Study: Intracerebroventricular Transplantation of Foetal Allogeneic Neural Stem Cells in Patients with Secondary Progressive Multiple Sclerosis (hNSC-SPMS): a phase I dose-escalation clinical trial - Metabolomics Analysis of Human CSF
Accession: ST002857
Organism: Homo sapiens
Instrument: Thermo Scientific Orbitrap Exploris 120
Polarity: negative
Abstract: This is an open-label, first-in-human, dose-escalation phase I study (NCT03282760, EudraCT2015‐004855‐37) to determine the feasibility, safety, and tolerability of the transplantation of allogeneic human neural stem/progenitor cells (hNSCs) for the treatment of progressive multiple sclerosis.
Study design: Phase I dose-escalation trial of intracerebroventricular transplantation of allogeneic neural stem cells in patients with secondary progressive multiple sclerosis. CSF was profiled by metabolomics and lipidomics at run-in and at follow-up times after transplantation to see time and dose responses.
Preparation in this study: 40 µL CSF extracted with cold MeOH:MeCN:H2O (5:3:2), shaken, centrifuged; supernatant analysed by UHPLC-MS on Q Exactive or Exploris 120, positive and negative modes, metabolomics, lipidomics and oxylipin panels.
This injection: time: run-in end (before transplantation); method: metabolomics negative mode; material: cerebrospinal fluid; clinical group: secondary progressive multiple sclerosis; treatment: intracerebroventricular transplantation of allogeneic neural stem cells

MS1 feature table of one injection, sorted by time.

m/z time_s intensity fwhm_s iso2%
655.0683 139 1.5e5 3 -
284.2676 139 1.1e5 6 -
474.3881 139 1.0e5 1 -
717.1239 139 9.6e4 1 -
417.2680 139 8.8e4 5 -
243.0534 139 7.6e4 2 -
123.9021 139 7.6e5 29 -
269.2122 139 4.5e5 3 -
283.0495 139 3.0e5 1 -
392.3174 139 2.1e5 7 -
617.1021 139 1.3e5 2 -
381.1954 139 1.1e5 3 -
126.9359 139 1.0e5 5 -
685.1696 139 9.7e4 2 -
128.0354 139 8.7e4 2 -
451.2915 139 8.5e4 2 -
729.1417 139 8.4e5 3 46
216.8538 139 4.8e5 11 -
377.0389 139 3.6e5 1 -
197.1547 139 2.8e5 2 -
326.1877 139 1.9e5 7 -
426.3224 139 1.7e5 2 -
732.1165 139 1.6e5 3 -
527.4501 139 1.5e5 1 -
579.0702 139 1.2e5 3 -
545.2640 139 8.2e4 2 -
501.0687 139 9.4e5 2 -
445.0847 139 8.4e5 2 -
669.1205 139 5.7e5 3 36
705.0970 139 4.3e5 3 62
945.1826 139 3.2e5 5 -
82.9541 139 3.1e5 12 -
358.9932 139 1.7e5 2 -
844.6071 139 9.0e4 3 -
156.9908 139 8.9e4 2 -
71.0138 139 8.0e4 3 -
92.0254 139 7.2e4 2 -
356.2808 140 1.5e5 3 -
353.1997 140 1.4e5 5 -
147.9589 140 1.2e5 7 -
118.9182 140 1.0e5 2 -
442.3175 140 7.7e4 2 -
515.4502 140 4.6e5 1 -
429.3010 140 3.7e5 1 -
166.9937 140 2.9e5 18 -
333.1381 140 2.1e5 1 -
521.1372 140 1.7e5 7 -
256.2363 140 1.5e5 5 -
405.2859 140 1.5e5 2 -
653.0473 140 1.4e5 2 -
759.5966 140 1.3e5 1 -
404.2923 140 1.1e5 5 -
155.8742 140 9.2e4 4 -
450.2966 140 7.6e4 3 -
387.2937 140 7.4e4 1 -
943.1838 140 3.0e5 5 -
146.0347 140 8.2e4 3 -
485.0199 141 1.2e6 1 -
333.2283 141 1.0e6 1 -
509.0644 141 8.9e5 1 -
126.9050 141 5.4e5 7 -
487.0169 141 4.8e5 1 28
947.1808 141 1.7e5 4 -
168.9894 141 8.0e4 3 -
132.9002 141 7.6e4 2 -
147.0187 141 7.1e4 1 -
449.0976 141 1.2e6 1 17
413.0154 141 6.6e5 1 -
436.0409 141 6.5e5 1 -
507.0308 141 6.2e5 1 -
357.0133 141 4.8e5 2 -
437.1277 141 3.2e5 1 -
559.2076 141 1.2e5 1 -
110.9758 141 6.9e4 1 -
376.0409 141 1.3e6 1 -
339.1998 141 5.5e5 10 -
377.0391 141 4.2e5 1 -
68.9958 141 3.8e5 30 -
282.9951 141 3.1e5 1 -
372.0649 141 2.5e5 2 -
237.0441 141 2.2e5 1 -
536.3809 141 2.2e5 5 -
946.1825 141 1.8e5 5 -
589.3363 141 1.8e5 7 -
512.3618 141 1.7e5 9 -
169.8338 141 1.4e5 6 -
581.0497 141 1.3e5 2 -
409.2621 141 8.2e4 4 -
729.0875 141 7.9e4 1 -
399.2517 141 7.8e4 2 -
391.1255 141 7.1e4 1 -
822.1171 141 6.6e4 2 -
325.1844 141 9.7e5 33 -
343.1710 141 8.1e5 6 -
265.1479 141 5.0e5 33 -
441.2630 141 2.8e5 8 -
441.0655 141 2.4e5 3 -
329.2883 141 2.1e5 8 -
426.1874 141 1.8e5 6 -
355.2491 141 1.5e5 2 -
366.1678 141 1.3e5 4 -
397.2544 141 1.3e5 6 -
121.0296 141 1.2e5 4 -
499.0895 141 1.0e5 3 -
309.1743 141 1.0e5 4 -
817.1575 141 1.0e5 5 -
806.1047 141 8.0e4 4 -
381.1952 141 7.5e4 2 -
934.1274 141 7.2e4 2 -
515.4502 142 8.9e5 1 -
389.0403 142 6.3e5 1 -
515.0671 142 4.7e5 1 -
886.6084 142 3.9e5 1 -
491.3596 142 2.0e5 1 -
803.1605 142 1.7e5 3 -
593.4281 142 1.6e5 2 -
804.1609 142 1.6e5 2 -
653.0886 142 1.5e5 2 -
956.1511 142 1.3e5 4 -
535.4132 142 1.1e5 4 -
279.1636 142 8.7e4 5 -
160.9372 142 8.5e4 2 -
565.2457 142 7.3e4 3 -
806.1348 142 4.8e5 2 46
342.1777 142 3.0e5 12 -
789.1442 142 8.6e4 2 -
559.0387 142 5.3e5 1 66
586.0577 142 2.8e5 2 -
366.2174 142 2.4e5 1 -
749.1327 142 1.2e5 1 -
677.5496 142 1.1e5 4 -
468.9885 142 1.1e5 1 -
201.9575 142 9.0e4 2 -
635.0370 142 1.2e6 1 -
599.0601 142 1.1e6 1 -
637.0336 142 8.8e5 1 -
431.3013 142 5.9e5 1 -
405.3042 142 1.8e5 5 -
579.1250 142 1.3e5 1 -
446.0849 142 1.2e5 1 -
445.1125 142 1.1e5 4 -
257.1758 142 9.6e4 1 -
881.0829 142 8.3e4 2 -
266.1513 142 8.3e4 3 -
561.4376 142 6.5e4 1 -
519.1037 143 8.5e5 2 -
645.1302 143 6.0e5 3 72
419.3017 143 4.0e5 2 -
297.2435 143 2.3e5 5 -
672.1492 143 2.0e5 3 -
285.2436 143 1.5e5 1 -
199.1704 143 1.4e5 2 -
373.0622 143 1.3e5 1 -
464.1136 143 9.3e4 2 -
649.0887 143 2.3e5 1 -
155.0017 143 5.0e5 6 -
669.1750 143 3.1e5 4 -
282.9951 143 2.6e5 2 -
484.9958 143 2.6e5 1 -
143.9914 143 2.2e5 1 -
116.9725 143 2.1e5 2 -
179.0349 143 1.6e5 2 -
450.0929 144 1.4e6 1 -
134.8648 144 1.3e6 27 -
169.0344 144 7.4e5 1 -
300.0258 144 7.1e5 2 -
359.0474 144 6.5e5 1 -
595.1019 144 6.4e5 3 52
247.0440 144 6.1e5 1 -
167.0201 144 3.7e5 1 -
506.0512 144 2.9e5 2 -
611.3289 144 2.6e5 2 -
103.0401 144 2.1e5 7 -
588.3415 144 2.1e5 4 -
152.0060 144 2.1e5 1 -
119.9470 144 2.0e5 2 -
171.1027 144 2.0e5 2 -
535.4026 144 2.0e5 4 -
136.8618 144 2.0e5 11 -
677.4494 144 2.0e5 2 -
84.9512 144 1.7e5 3 -
66.0098 144 1.2e5 5 -
126.9050 144 6.2e5 3 -
125.9003 144 3.2e5 11 -
407.2570 144 1.3e6 1 -
409.2541 144 4.8e5 1 -
446.2422 144 2.8e5 6 -
393.1046 144 1.9e5 2 -
277.1843 144 1.7e5 2 -
523.1164 145 1.3e6 1 -
509.1009 145 1.3e6 1 -
228.9661 145 1.2e6 1 -
445.0847 145 1.0e6 1 -
302.0052 145 8.3e5 1 -
303.0026 145 6.8e5 1 -
451.0224 145 3.1e5 1 -
524.0628 145 2.5e5 2 -
859.0911 145 2.2e5 1 -
581.1040 145 1.0e6 1 28
539.0935 145 8.8e5 1 -
